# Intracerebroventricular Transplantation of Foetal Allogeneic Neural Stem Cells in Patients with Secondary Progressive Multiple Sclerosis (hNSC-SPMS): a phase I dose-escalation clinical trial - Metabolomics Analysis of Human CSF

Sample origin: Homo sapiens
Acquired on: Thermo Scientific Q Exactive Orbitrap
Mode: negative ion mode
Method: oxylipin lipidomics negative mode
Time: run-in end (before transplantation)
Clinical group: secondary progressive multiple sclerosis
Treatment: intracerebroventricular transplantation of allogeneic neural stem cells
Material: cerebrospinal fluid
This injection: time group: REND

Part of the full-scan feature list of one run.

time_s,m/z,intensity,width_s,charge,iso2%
284,293.1794,1.1e6,3,1,5
286,523.0621,3.8e5,2,1,28
286,567.4380,3.3e5,4,1,9
288,439.0688,7.6e5,2,1,50
288,403.0920,1.8e7,2,1,17
288,449.0976,3.3e6,2,1,17
289,285.0649,1.2e6,3,1,13
289,223.0278,4.6e8,3,-,-
289,239.0593,3.5e8,3,-,-
289,165.0398,1.5e8,3,1,7
289,149.0084,7.0e7,3,1,7
289,224.0273,5.9e7,3,1,6
289,240.0588,4.6e7,3,1,6
289,225.0249,4.5e7,3,1,3
289,241.0563,3.7e7,3,1,4
289,166.0394,1.6e7,3,1,3
289,507.1212,1.0e7,3,1,23
289,150.0080,6.8e6,3,1,3
289,497.0927,4.7e6,3,1,56
289,209.0665,3.5e6,3,1,-
289,211.0457,8.7e5,3,-,-
289,283.0857,8.6e5,4,-,-
289,167.0191,6.2e5,3,-,-
289,210.0659,3.5e5,3,-,-
290,222.6788,2.2e6,3,1,6
290,238.6717,1.6e6,2,-,-
290,164.8175,8.4e5,2,-,-
290,206.9961,3.8e5,3,-,-
290,100.9322,4.0e5,7,-,-
290,223.3750,2.2e6,3,1,10
290,463.0955,1.9e6,2,1,23
290,239.4446,1.7e6,3,-,-
290,499.0719,1.5e6,2,1,48
290,509.1003,1.3e6,2,1,23
290,222.6838,1.2e6,2,-,-
290,165.2608,8.1e5,3,-,-
290,419.0508,6.9e5,2,1,-
290,445.0847,4.5e5,3,1,-
291,373.0451,2.0e7,3,1,17
291,301.0055,1.1e6,3,-,-
291,238.6766,8.5e5,3,-,-
291,343.0527,5.1e5,3,1,-
291,164.8203,4.5e5,3,-,-
291,228.9656,4.3e5,2,-,-
291,441.0325,4.2e5,3,1,18
292,297.0470,6.1e6,5,-,-
292,298.0462,1.2e6,5,-,-
292,299.0437,8.7e5,5,1,-
292,433.1027,1.5e6,3,1,18
293,299.0265,7.7e5,5,-,-
294,447.0641,2.1e6,3,1,23
294,225.0072,1.4e6,3,-,-
294,493.0696,5.6e5,2,1,27
297,373.0452,4.8e6,3,1,17
297,540.3308,7.6e5,3,1,6
297,599.0602,4.9e5,2,1,36
297,463.0955,4.0e5,2,1,22
298,339.1999,2.3e6,6,1,4
298,493.0696,9.9e5,3,1,25
298,567.4380,3.5e5,4,1,8
299,371.0660,1.4e6,3,1,17
300,433.1027,1.2e6,6,1,17
301,387.0974,2.0e6,3,1,17
301,373.0453,5.2e6,2,1,18
301,301.0058,3.6e5,2,-,-
302,566.3466,4.7e5,3,1,6
302,447.0641,2.1e6,3,1,22
302,225.0073,1.5e6,4,-,-
305,493.0697,3.1e6,3,1,25
306,575.0702,1.6e6,3,1,-
306,517.0307,1.1e6,3,1,23
307,585.0991,1.5e6,3,1,32
307,449.0433,1.3e7,3,1,24
307,521.0827,4.1e6,3,1,30
307,495.0491,1.7e6,3,1,23
307,377.0038,1.2e6,3,1,17
307,567.0884,1.0e6,3,1,29
307,423.0095,4.9e5,3,1,18
307,304.9643,4.5e5,3,-,-
307,419.0509,3.2e5,3,1,21
307,681.2966,3.8e6,2,1,10
307,599.0603,2.1e6,3,1,37
307,297.0472,1.7e6,3,-,-
307,577.0675,1.0e6,3,1,-
307,657.1382,8.8e5,2,1,38
307,655.4220,3.8e5,2,1,9
311,357.0140,3.4e5,3,1,16
312,523.0623,3.3e5,2,1,28
312,371.0660,1.0e6,6,1,18
314,387.0611,3.6e5,3,1,17
316,447.0641,2.0e6,3,1,23
316,357.0139,9.5e5,3,1,19
317,299.0438,4.2e6,3,-,-
317,359.0839,1.4e6,3,1,16
317,238.6728,1.1e6,2,-,-
317,222.6829,1.1e6,2,-,-
317,223.3784,9.1e5,2,-,-
317,239.4483,8.7e5,2,-,-
317,209.0667,7.8e5,4,-,-
317,315.0575,5.6e5,3,-,-
317,625.1666,5.4e5,3,1,35
317,421.1869,5.3e5,60,-,-
317,300.0430,5.3e5,3,-,-
317,313.6587,4.1e5,2,-,-
317,100.9322,3.7e5,5,-,-
317,239.0593,4.0e8,3,-,-
317,223.0279,3.9e8,3,-,-
317,313.0785,1.6e8,3,1,14
317,240.0589,6.3e7,2,1,5
317,224.0272,5.2e7,3,1,6
317,165.0399,4.4e7,3,1,7
317,241.0563,4.2e7,3,1,3
317,225.0249,4.0e7,3,1,3
317,581.1403,3.9e7,3,1,33
317,297.0471,3.2e7,3,-,-
317,149.0084,1.8e7,3,1,7
317,298.0462,5.9e6,3,-,-
317,571.1115,5.8e6,3,1,62
317,135.0471,5.0e6,3,1,4
317,166.0394,4.5e6,3,1,3
317,285.0650,2.0e6,2,1,8
317,150.0080,1.7e6,3,-,-
317,223.3755,1.2e6,2,-,-
317,239.4450,1.2e6,2,-,-
317,317.0714,9.2e5,3,-,-
317,137.0263,8.8e5,3,-,-
317,222.6789,7.7e5,2,-,-
317,211.0456,5.1e5,2,-,-
317,238.6779,4.9e5,3,-,-
318,283.0858,6.3e5,3,-,-
319,463.0590,3.4e6,3,1,21
319,589.0862,3.6e5,3,1,82
319,521.0825,1.1e6,3,1,26
319,387.0607,5.3e5,3,1,24
320,449.0435,8.6e5,2,1,26
320,523.0621,9.7e5,2,1,25
321,299.0265,1.5e6,3,-,-
324,463.0591,2.2e6,3,1,24
324,371.0660,7.9e5,4,1,-
324,635.0371,5.1e5,3,1,72
324,599.0604,2.7e6,3,1,38
324,645.0660,9.6e5,3,1,36
324,509.0098,4.4e5,3,1,26
325,449.3122,6.2e5,3,1,4
326,523.0622,1.5e6,3,1,30
327,447.0643,3.6e5,5,1,22
329,671.1002,7.0e6,3,1,47
329,581.0493,3.5e5,3,1,35
329,707.0770,3.2e5,3,1,79
331,327.2331,4.9e5,2,1,-
331,375.2753,2.8e6,2,1,-
331,365.2465,5.0e5,3,1,37
333,299.0265,2.4e6,3,-,-
333,300.0257,4.6e5,3,-,-
333,301.0233,3.5e5,3,1,5
333,373.0633,3.5e5,6,-,-
334,707.0770,7.7e5,2,1,76
334,671.1002,8.4e6,2,1,47
334,717.1057,3.5e6,2,1,47
334,567.0885,2.7e6,4,1,32
334,731.1576,8.3e5,2,1,50
334,581.0495,5.1e5,2,1,35
336,375.2753,2.1e6,3,1,-
336,255.2329,7.9e5,4,1,-
336,365.2464,6.4e5,3,1,35
336,447.0643,3.1e6,2,1,22
336,599.0604,6.2e5,3,1,37
336,473.2820,5.0e5,4,1,7
338,511.1159,3.8e6,3,1,5
338,417.0719,1.4e6,3,1,18
338,283.2643,3.6e5,4,-,-
338,524.1101,3.5e5,3,1,-
338,461.1161,4.1e8,2,1,28
338,507.1212,1.7e8,3,1,26
338,389.0766,1.5e7,3,1,17
338,371.0659,9.9e6,2,1,17
338,465.1095,8.1e6,3,1,5
338,497.0928,7.4e6,3,1,50
338,593.1224,3.3e6,2,1,40
338,299.0264,3.0e6,2,-,-
338,743.1394,2.2e6,2,1,53
338,551.1478,1.9e6,3,1,24
338,445.0843,1.5e6,2,1,15
338,435.0822,1.3e6,2,1,21
338,460.0780,1.3e6,2,-,-
338,373.0455,9.1e5,2,1,19
338,508.3124,7.2e5,2,1,28
338,597.0806,7.1e5,2,-,-
338,501.0870,6.6e5,3,1,-
338,300.0253,6.2e5,2,-,-
338,598.0805,5.2e5,2,1,-
338,317.0369,5.2e5,2,1,19
338,301.0232,5.1e5,2,-,-
338,683.1732,5.0e5,2,-,-
338,505.9240,5.0e5,2,1,-
338,460.0960,4.9e5,2,-,-
338,282.9949,4.8e5,2,-,-
338,359.0837,4.5e5,2,-,-
338,684.1744,4.1e5,2,1,41
338,377.2728,3.9e5,2,-,-
338,281.0159,3.2e5,2,-,-
339,521.0825,2.8e6,2,1,27
339,611.1329,3.9e5,2,1,39
341,599.0603,1.3e6,2,1,34
341,725.0866,3.2e5,2,-,-
341,165.0399,6.8e7,2,1,7
341,239.0593,2.4e7,2,1,10
341,223.0279,2.3e7,2,1,10
341,149.0084,1.7e7,2,1,7
341,297.0471,1.6e7,2,-,-
341,166.0395,6.9e6,2,1,4
341,671.0999,3.9e6,2,1,42
341,299.0438,2.3e6,2,-,-
341,316.0745,1.9e6,2,1,3
341,150.0080,1.7e6,2,1,-
341,317.0715,5.7e5,2,1,-
341,312.4970,4.0e5,1,-,-
341,164.8175,3.9e5,2,1,-
341,433.1030,3.2e5,2,1,-
341,313.0785,9.4e7,2,1,14
341,655.1594,2.9e7,2,1,41
341,135.0471,3.7e6,2,1,4
341,387.0973,3.6e6,2,1,16
341,240.0582,3.1e6,2,1,7
341,298.0462,3.0e6,2,-,-
341,224.0275,2.9e6,2,1,7
341,645.1306,2.7e6,3,1,66
341,209.0665,1.2e6,2,1,5
341,313.6578,6.3e5,2,1,14
341,165.2612,5.6e5,2,1,7
341,137.0264,4.2e5,2,-,-
345,731.0670,3.9e5,5,-,-
346,521.0826,3.4e7,3,1,32
346,611.1330,6.0e6,3,1,41
346,567.0883,4.0e6,3,1,32
346,647.1098,1.8e6,2,1,73
346,657.1378,1.8e6,3,1,43
346,449.0434,1.5e6,2,1,21
346,525.0773,1.2e6,3,1,6
346,491.0904,1.1e6,3,1,19
346,495.0489,6.6e5,2,1,23
346,674.1286,5.1e5,3,1,36
346,593.1226,4.6e5,3,-,-
346,377.0038,3.4e5,2,1,24
346,419.0509,3.2e5,3,1,15
346,445.0848,8.2e6,2,1,22
346,581.1405,1.6e6,3,1,34
346,535.1348,7.1e5,2,1,35
346,373.0452,6.4e5,3,1,17
347,165.0399,2.6e7,4,1,7
347,729.1783,8.0e6,2,1,49
347,149.0085,7.0e6,4,1,7
347,166.0395,2.6e6,4,1,3
347,387.0974,1.9e6,2,1,16
347,209.0666,7.0e5,5,1,-
347,150.0081,6.8e5,5,-,-
347,717.1055,7.0e5,3,1,51
348,707.0768,5.6e5,2,1,82
348,255.2328,1.4e6,2,1,-
348,669.1201,3.8e5,5,1,-
349,595.1018,4.0e6,2,1,37
349,505.0507,6.2e5,2,1,29
349,223.0279,1.2e7,7,-,-
349,239.0594,1.1e7,7,-,-
349,224.0272,1.6e6,7,1,7
349,225.0248,1.2e6,7,-,-
350,671.0999,4.9e6,5,1,46
350,240.0583,1.4e6,7,1,6
350,241.0564,1.2e6,6,1,4
350,535.0985,1.5e6,2,1,31
351,685.1158,4.4e5,2,1,45
351,519.1036,3.2e5,2,1,29
352,743.1397,8.7e6,5,1,55
353,789.1453,1.3e6,4,1,55
353,729.1784,3.7e6,3,1,48
354,593.1223,1.4e7,3,1,39
354,683.1727,2.2e6,2,1,44
354,639.1281,8.0e5,3,1,41
